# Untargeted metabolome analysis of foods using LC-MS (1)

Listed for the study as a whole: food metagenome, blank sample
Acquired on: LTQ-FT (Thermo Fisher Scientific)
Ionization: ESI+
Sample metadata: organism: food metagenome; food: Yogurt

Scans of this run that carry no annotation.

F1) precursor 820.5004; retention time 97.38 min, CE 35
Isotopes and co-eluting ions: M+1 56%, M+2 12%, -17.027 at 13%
329.2462 | 7%; 477.2906 | 4%; 478.2156 | 4%; 595.2833 | 8%; 611.3362 | 5%
699.3104 | 48%; 700.3285 | 34%; 803.3322 | 100%; 804.3583 | 56%

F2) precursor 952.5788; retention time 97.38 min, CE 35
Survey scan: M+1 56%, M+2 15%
477.4086 | 5%; 522.4865 | 6%; 549.3506 | 18%; 612.1547 | 4%; 627.3363 | 10%
831.3824 | 45%; 916.0572 | 5%; 933.4184 | 5%; 934.4873 | 10%; 935.4083 | 100%
936.1553 | 19%

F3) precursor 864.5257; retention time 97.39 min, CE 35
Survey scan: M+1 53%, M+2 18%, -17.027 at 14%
374.1678 | 6%; 419.2994 | 6%; 524.1053 | 5%; 549.3084 | 12%; 612.3149 | 4%
640.4616 | 12%; 641.5072 | 8%; 699.6847 | 13%; 727.5384 | 5%; 743.3648 | 6%
744.3580 | 33%; 745.4190 | 18%; 848.3231 | 100%; 849.2332 | 93%

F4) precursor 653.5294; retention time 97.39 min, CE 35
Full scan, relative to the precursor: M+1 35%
401.1649 | 6%; 403.3268 | 4%; 443.4175 | 10%; 562.9785 | 5%; 569.4538 | 5%
597.3849 | 11%; 604.3502 | 5%; 625.7609 | 7%; 635.6815 | 100%; 637.0125 | 8%

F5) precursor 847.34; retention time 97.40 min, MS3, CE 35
329.3301 | 63%; 415.4058 | 36%; 574.6890 | 18%; 655.0723 | 36%; 681.3651 | 31%
743.2511 | 100%

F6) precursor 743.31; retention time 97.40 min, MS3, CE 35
249.0977 | 29%; 249.7611 | 30%; 353.7326 | 22%; 356.5575 | 17%; 373.0662 | 15%
488.7671 | 26%; 639.5262 | 100%

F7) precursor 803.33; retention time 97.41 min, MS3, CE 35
253.3232 | 34%; 262.0792 | 5%; 309.1034 | 10%; 373.2917 | 20%; 375.1160 | 17%
401.2634 | 25%; 464.5607 | 10%; 491.2620 | 26%; 600.5405 | 30%; 653.4936 | 9%
699.4079 | 100%; 759.2033 | 5%

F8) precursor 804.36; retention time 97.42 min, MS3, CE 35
245.0160 | 7%; 308.7917 | 4%; 329.0960 | 11%; 357.6624 | 5%; 359.6578 | 6%
401.0562 | 11%; 415.3559 | 5%; 477.4670 | 9%; 507.5807 | 8%; 521.1857 | 9%
523.0402 | 6%; 593.0610 | 5%; 594.5455 | 11%; 595.4048 | 10%; 612.0931 | 4%
699.3569 | 100%; 700.4449 | 50%; 768.2646 | 10%

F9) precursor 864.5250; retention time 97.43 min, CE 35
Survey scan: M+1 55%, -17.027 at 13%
329.2758 | 9%; 477.2065 | 5%; 639.4293 | 7%; 743.3347 | 56%; 847.2839 | 100%

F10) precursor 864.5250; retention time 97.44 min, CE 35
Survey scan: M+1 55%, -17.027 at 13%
312.2369 | 4%; 329.2697 | 19%; 374.6831 | 15%; 419.3465 | 6%; 477.3538 | 7%
478.4525 | 12%; 520.4806 | 4%; 521.8828 | 7%; 550.0746 | 4%; 612.2672 | 7%
640.2247 | 7%; 653.2202 | 5%; 699.3813 | 5%; 700.3837 | 4%; 741.2505 | 9%
742.7333 | 11%; 743.3664 | 39%; 744.3611 | 74%; 804.4185 | 9%; 847.3658 | 90%
848.3810 | 100%

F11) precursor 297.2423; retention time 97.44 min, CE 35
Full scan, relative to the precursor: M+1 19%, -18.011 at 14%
138.9613 | 8%; 196.9977 | 16%; 239.1705 | 20%; 279.1518 | 100%

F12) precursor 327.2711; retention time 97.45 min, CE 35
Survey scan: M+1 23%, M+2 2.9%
310.2364 | 100%

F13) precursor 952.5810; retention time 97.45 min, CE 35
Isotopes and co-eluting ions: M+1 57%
397.1458 | 8%; 445.4254 | 6%; 447.1646 | 13%; 459.1768 | 24%; 462.9752 | 8%
477.4152 | 8%; 695.0176 | 7%; 831.3035 | 36%; 880.7264 | 5%; 935.0952 | 100%
935.8453 | 44%

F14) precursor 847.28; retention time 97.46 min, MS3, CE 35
329.1444 | 39%; 373.3400 | 34%; 433.0567 | 11%; 487.8340 | 100%; 567.2110 | 53%
610.7559 | 20%; 639.1249 | 95%; 655.2384 | 16%; 743.1977 | 10%; 803.5143 | 13%

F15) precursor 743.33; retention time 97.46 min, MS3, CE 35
297.1317 | 27%; 373.3831 | 40%; 400.9391 | 100%; 416.4821 | 12%; 417.1083 | 47%
441.3914 | 22%; 447.5653 | 24%; 461.3796 | 34%; 463.2651 | 35%; 639.3124 | 44%
698.9516 | 74%

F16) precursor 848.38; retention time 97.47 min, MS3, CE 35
329.3419 | 30%; 357.0714 | 11%; 417.2903 | 6%; 431.4330 | 14%; 460.4914 | 17%
593.7256 | 4%; 640.2153 | 23%; 654.5046 | 5%; 655.2261 | 11%; 671.3622 | 9%
699.4628 | 13%; 700.2043 | 8%; 743.2997 | 100%; 744.1824 | 57%; 804.3761 | 5%
840.3863 | 6%

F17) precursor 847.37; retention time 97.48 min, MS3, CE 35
234.1685 | 27%; 269.2154 | 44%; 329.4238 | 55%; 601.4003 | 100%; 743.7064 | 97%

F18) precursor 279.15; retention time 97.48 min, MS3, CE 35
80.9112 | 11%; 94.8778 | 9%; 97.0902 | 6%; 109.1221 | 10%; 111.0211 | 7%
121.1052 | 13%; 132.9484 | 5%; 137.1425 | 13%; 149.2225 | 5%; 152.8627 | 7%
161.3772 | 6%; 165.2618 | 5%; 169.1963 | 8%; 183.0809 | 38%; 194.9955 | 8%
203.2253 | 43%; 221.2278 | 100%; 233.4263 | 5%; 237.0856 | 25%; 243.1301 | 11%
251.3196 | 10%; 261.1125 | 39%

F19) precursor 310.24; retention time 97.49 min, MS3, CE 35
101.0549 | 7%; 130.0694 | 19%; 131.7997 | 5%; 140.9122 | 16%; 142.0182 | 10%
142.9611 | 11%; 156.0590 | 17%; 166.0356 | 8%; 197.3041 | 6%; 199.1499 | 10%
202.2469 | 10%; 214.2987 | 13%; 216.2467 | 12%; 224.7343 | 11%; 227.9604 | 11%
235.4297 | 6%; 240.9315 | 8%; 253.8003 | 8%; 267.1567 | 8%; 268.2734 | 23%
282.3367 | 43%; 292.2990 | 100%

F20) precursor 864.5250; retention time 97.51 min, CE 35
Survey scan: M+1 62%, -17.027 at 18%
329.3533 | 10%; 375.4013 | 5%; 477.1949 | 5%; 521.0268 | 4%; 653.4387 | 4%
743.3391 | 75%; 847.2566 | 100%

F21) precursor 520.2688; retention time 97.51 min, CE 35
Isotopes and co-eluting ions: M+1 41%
369.1254 | 13%; 383.1220 | 4%; 489.1688 | 100%

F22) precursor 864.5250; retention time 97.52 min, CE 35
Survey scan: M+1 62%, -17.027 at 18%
311.0801 | 5%; 330.2437 | 24%; 373.1917 | 19%; 477.3719 | 7%; 505.1977 | 6%
507.4785 | 4%; 520.1258 | 6%; 549.1351 | 14%; 594.4058 | 5%; 639.2516 | 21%
640.5040 | 8%; 655.4402 | 7%; 743.2534 | 100%; 744.4014 | 60%; 760.5753 | 6%
847.3486 | 51%; 848.2819 | 66%

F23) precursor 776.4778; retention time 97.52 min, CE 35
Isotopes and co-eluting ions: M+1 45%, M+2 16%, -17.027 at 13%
551.3632 | 9%; 655.3023 | 62%; 759.3141 | 100%

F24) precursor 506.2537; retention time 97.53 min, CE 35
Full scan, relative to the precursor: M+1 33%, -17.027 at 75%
464.5379 | 7%; 489.1712 | 100%

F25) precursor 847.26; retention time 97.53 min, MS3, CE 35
373.3013 | 22%; 432.3120 | 100%; 477.2607 | 81%; 521.8961 | 35%; 611.1505 | 66%
638.9655 | 16%; 828.6255 | 67%

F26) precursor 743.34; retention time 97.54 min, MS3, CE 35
221.3610 | 16%; 311.5137 | 16%; 312.9947 | 30%; 314.8847 | 26%; 372.7806 | 33%
417.2719 | 40%; 457.7328 | 27%; 507.4623 | 23%; 533.0234 | 66%; 551.1959 | 44%
639.5453 | 100%; 681.6267 | 41%; 723.4899 | 30%

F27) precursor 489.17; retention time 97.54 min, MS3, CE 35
145.1490 | 10%; 172.7670 | 17%; 179.1523 | 6%; 180.8920 | 7%; 191.4426 | 6%
203.0437 | 21%; 207.2554 | 15%; 209.2356 | 37%; 215.2188 | 12%; 229.0710 | 45%
233.1238 | 30%; 246.9851 | 25%; 249.0721 | 7%; 263.0881 | 29%; 265.2768 | 10%
293.2360 | 76%; 351.5555 | 7%; 365.3054 | 7%; 369.0924 | 78%; 383.3140 | 100%
447.3346 | 10%; 478.6059 | 5%

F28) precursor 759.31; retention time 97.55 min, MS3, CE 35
433.5233 | 14%; 453.6915 | 18%; 477.4739 | 7%; 505.2538 | 11%; 611.6522 | 14%
655.1191 | 100%

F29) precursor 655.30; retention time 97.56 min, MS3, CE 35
224.9632 | 12%; 255.3327 | 19%; 268.9393 | 5%; 278.9687 | 6%; 295.0229 | 5%
355.2073 | 5%; 359.1686 | 6%; 373.0659 | 20%; 408.2001 | 7%; 447.0651 | 10%
463.6826 | 5%; 507.5968 | 6%; 523.4371 | 10%; 533.2499 | 8%; 551.2818 | 100%

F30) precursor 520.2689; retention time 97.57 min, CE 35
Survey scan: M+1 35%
293.2706 | 5%; 369.1608 | 11%; 383.1713 | 4%; 489.1575 | 100%

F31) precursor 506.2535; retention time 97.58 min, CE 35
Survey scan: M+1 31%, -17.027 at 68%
489.1358 | 100%

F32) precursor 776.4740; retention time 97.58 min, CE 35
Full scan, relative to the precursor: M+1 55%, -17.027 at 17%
551.2379 | 12%; 655.2936 | 69%; 758.6265 | 6%; 759.3193 | 100%

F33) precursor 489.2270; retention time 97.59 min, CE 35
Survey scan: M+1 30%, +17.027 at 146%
207.1406 | 11%; 225.2039 | 5%; 229.1812 | 17%; 231.0435 | 4%; 232.9134 | 10%
247.2278 | 15%; 262.8326 | 5%; 264.9899 | 4%; 289.1544 | 6%; 293.0341 | 58%
323.2796 | 9%; 345.2661 | 5%; 369.2648 | 66%; 383.3089 | 100%; 439.2793 | 8%
470.3637 | 4%; 471.3913 | 23%

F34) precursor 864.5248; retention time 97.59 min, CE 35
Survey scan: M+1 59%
309.0516 | 14%; 329.0509 | 14%; 330.2299 | 12%; 374.2769 | 13%; 412.4515 | 5%
477.1446 | 17%; 504.7201 | 11%; 507.2302 | 8%; 533.1965 | 5%; 655.3110 | 5%
697.4767 | 4%; 743.3267 | 64%; 744.3616 | 77%; 764.5886 | 4%; 804.3642 | 10%
830.1248 | 6%; 847.4175 | 100%; 848.3643 | 92%

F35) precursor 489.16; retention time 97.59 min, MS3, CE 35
156.8334 | 5%; 173.0630 | 10%; 202.8840 | 17%; 207.1341 | 18%; 214.7284 | 6%
229.0286 | 27%; 233.1857 | 13%; 247.0983 | 28%; 262.9153 | 12%; 265.1001 | 15%
293.1531 | 100%; 369.3206 | 65%; 383.2448 | 83%

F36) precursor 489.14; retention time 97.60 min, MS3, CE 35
145.1963 | 13%; 146.7988 | 15%; 157.2098 | 7%; 185.2835 | 11%; 190.2741 | 9%
207.1850 | 16%; 209.4026 | 23%; 229.1956 | 48%; 231.2259 | 10%; 246.8921 | 27%
263.0834 | 12%; 292.9843 | 22%; 305.2326 | 6%; 335.1398 | 5%; 369.2741 | 28%
383.1033 | 100%; 383.7579 | 9%; 444.4424 | 4%

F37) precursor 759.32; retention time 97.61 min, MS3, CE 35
197.6053 | 6%; 265.2957 | 13%; 271.2675 | 12%; 357.1140 | 5%; 523.2529 | 12%
551.0070 | 7%; 551.6358 | 30%; 592.9647 | 4%; 611.0694 | 5%; 655.4057 | 100%

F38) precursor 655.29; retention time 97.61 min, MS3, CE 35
225.2464 | 6%; 264.9176 | 5%; 267.1812 | 4%; 269.3084 | 8%; 311.2843 | 7%
341.2101 | 10%; 356.9303 | 6%; 373.2460 | 18%; 401.2828 | 23%; 417.3196 | 5%
447.0498 | 15%; 463.3928 | 8%; 533.1198 | 11%; 551.1721 | 100%; 567.3054 | 9%
610.9170 | 7%; 637.4940 | 9%

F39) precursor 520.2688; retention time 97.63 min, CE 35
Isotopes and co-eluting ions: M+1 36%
369.2616 | 11%; 383.2068 | 5%; 489.0981 | 100%

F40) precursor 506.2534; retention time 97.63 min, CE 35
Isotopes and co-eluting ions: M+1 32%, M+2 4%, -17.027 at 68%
369.1732 | 5%; 488.4632 | 17%; 489.1402 | 100%

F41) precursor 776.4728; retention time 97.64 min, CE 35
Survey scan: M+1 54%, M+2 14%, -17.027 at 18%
329.3194 | 5%; 477.3317 | 6%; 551.4238 | 5%; 611.2569 | 6%; 655.1960 | 72%
759.2540 | 100%

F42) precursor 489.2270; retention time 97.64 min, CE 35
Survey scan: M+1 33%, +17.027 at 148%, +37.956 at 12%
184.9247 | 7%; 203.0008 | 7%; 207.1257 | 5%; 209.2634 | 17%; 229.0352 | 16%
231.1539 | 11%; 247.1711 | 18%; 263.1444 | 5%; 265.0540 | 12%; 293.0692 | 70%
365.2448 | 5%; 367.1755 | 7%; 369.1128 | 60%; 383.1541 | 100%; 428.4779 | 7%
471.3297 | 6%

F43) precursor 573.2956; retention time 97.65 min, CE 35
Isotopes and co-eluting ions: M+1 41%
293.2148 | 4%; 369.1014 | 7%; 489.1014 | 100%; 555.4760 | 12%

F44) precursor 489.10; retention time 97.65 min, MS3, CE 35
156.9863 | 10%; 207.2553 | 19%; 209.1923 | 13%; 228.6355 | 12%; 229.2541 | 19%
232.9250 | 8%; 246.9976 | 13%; 263.1609 | 11%; 265.2369 | 11%; 293.1494 | 72%
367.2693 | 5%; 368.6134 | 7%; 369.2324 | 61%; 383.0962 | 100%

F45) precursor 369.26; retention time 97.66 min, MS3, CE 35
104.8963 | 100%; 128.9706 | 82%; 184.9153 | 20%; 249.2617 | 64%; 263.0012 | 91%
335.6098 | 67%; 351.1177 | 74%

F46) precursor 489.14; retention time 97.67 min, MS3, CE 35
169.9824 | 15%; 197.0941 | 12%; 207.4256 | 8%; 213.1126 | 9%; 229.0239 | 17%
231.2501 | 7%; 245.4383 | 4%; 246.8800 | 25%; 263.1740 | 26%; 293.0182 | 93%
350.9972 | 13%; 365.5142 | 4%; 367.3733 | 12%; 369.3114 | 57%; 383.1575 | 100%
460.8939 | 13%; 471.3264 | 13%

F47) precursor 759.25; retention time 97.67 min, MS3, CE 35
416.9268 | 5%; 551.5933 | 6%; 611.0523 | 8%; 655.3761 | 100%

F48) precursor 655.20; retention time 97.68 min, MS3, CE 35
225.1609 | 13%; 264.8776 | 9%; 279.1305 | 7%; 339.2283 | 13%; 357.3249 | 19%
373.2965 | 43%; 375.4268 | 14%; 401.1490 | 12%; 419.2727 | 8%; 463.0638 | 7%
479.1475 | 12%; 505.2905 | 8%; 507.8466 | 22%; 551.1039 | 100%; 551.7142 | 22%
611.1586 | 20%

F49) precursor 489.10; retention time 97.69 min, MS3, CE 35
162.8774 | 14%; 202.9180 | 28%; 209.1078 | 17%; 228.9346 | 19%; 233.0497 | 20%
263.3127 | 24%; 293.1716 | 59%; 369.1217 | 100%; 383.3986 | 22%

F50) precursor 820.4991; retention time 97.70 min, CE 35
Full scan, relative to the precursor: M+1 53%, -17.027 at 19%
329.2707 | 8%; 373.2272 | 6%; 489.3033 | 4%; 549.3658 | 4%; 551.2050 | 9%
567.4719 | 6%; 595.1580 | 10%; 699.2900 | 84%; 715.5198 | 5%; 803.2864 | 100%
803.9361 | 4%

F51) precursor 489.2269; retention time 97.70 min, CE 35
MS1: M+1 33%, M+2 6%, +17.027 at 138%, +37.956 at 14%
185.2403 | 5%; 203.0273 | 10%; 207.0711 | 8%; 224.9910 | 11%; 229.0906 | 27%
231.1292 | 7%; 233.0383 | 12%; 247.0224 | 14%; 262.9547 | 7%; 265.0794 | 7%
293.2071 | 66%; 369.1821 | 67%; 383.1967 | 100%; 399.0891 | 4%; 418.8781 | 6%
443.7320 | 8%; 470.5462 | 6%; 471.3055 | 12%

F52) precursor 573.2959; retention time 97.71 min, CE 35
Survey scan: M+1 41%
246.9523 | 15%; 287.1730 | 10%; 293.1432 | 6%; 396.1622 | 6%; 489.1564 | 100%
505.9092 | 7%; 518.8902 | 8%; 523.2805 | 6%; 531.4970 | 6%; 555.2766 | 10%

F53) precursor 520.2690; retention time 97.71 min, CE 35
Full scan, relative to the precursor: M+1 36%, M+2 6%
293.0505 | 6%; 370.0700 | 8%; 489.0624 | 7%; 490.1871 | 100%

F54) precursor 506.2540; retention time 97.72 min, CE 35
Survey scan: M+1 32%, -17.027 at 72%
468.0143 | 5%; 475.1511 | 5%; 479.4890 | 5%; 488.3282 | 5%; 489.4108 | 31%
490.1750 | 100%

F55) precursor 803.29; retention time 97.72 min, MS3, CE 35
301.1403 | 24%; 373.2921 | 20%; 484.0733 | 53%; 523.2093 | 36%; 547.3027 | 25%
611.5782 | 8%; 699.0589 | 100%

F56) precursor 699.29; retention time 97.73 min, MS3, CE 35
251.3463 | 32%; 309.1194 | 23%; 313.2267 | 38%; 329.0934 | 35%; 356.7161 | 10%
373.6754 | 13%; 375.3450 | 13%; 447.0805 | 13%; 489.3124 | 39%; 595.5600 | 100%
611.4032 | 18%; 617.1752 | 22%

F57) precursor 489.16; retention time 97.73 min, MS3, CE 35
157.1846 | 7%; 191.5025 | 14%; 203.2714 | 4%; 207.4007 | 16%; 224.8426 | 5%
229.2001 | 4%; 247.3029 | 27%; 265.2091 | 11%; 293.1877 | 29%; 318.3587 | 6%
367.4813 | 6%; 369.1337 | 22%; 383.1855 | 100%

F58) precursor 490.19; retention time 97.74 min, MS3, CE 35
167.9347 | 6%; 173.1945 | 6%; 174.0862 | 6%; 185.1543 | 6%; 193.4028 | 6%
197.4712 | 8%; 204.0985 | 9%; 208.0753 | 12%; 210.3090 | 6%; 229.1604 | 33%
230.1551 | 21%; 231.1226 | 24%; 244.9876 | 6%; 264.7377 | 25%; 265.6908 | 12%
266.3776 | 8%; 293.1427 | 67%; 294.3300 | 9%; 369.0622 | 38%; 370.2841 | 38%
383.1747 | 26%; 384.2552 | 100%

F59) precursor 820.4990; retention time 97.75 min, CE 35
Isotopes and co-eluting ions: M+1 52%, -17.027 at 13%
595.2578 | 7%; 611.4301 | 4%; 699.2584 | 64%; 803.3679 | 100%

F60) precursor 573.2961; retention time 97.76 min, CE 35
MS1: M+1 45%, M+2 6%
367.0434 | 4%; 368.9861 | 9%; 489.1196 | 100%; 496.4756 | 7%; 553.1505 | 5%
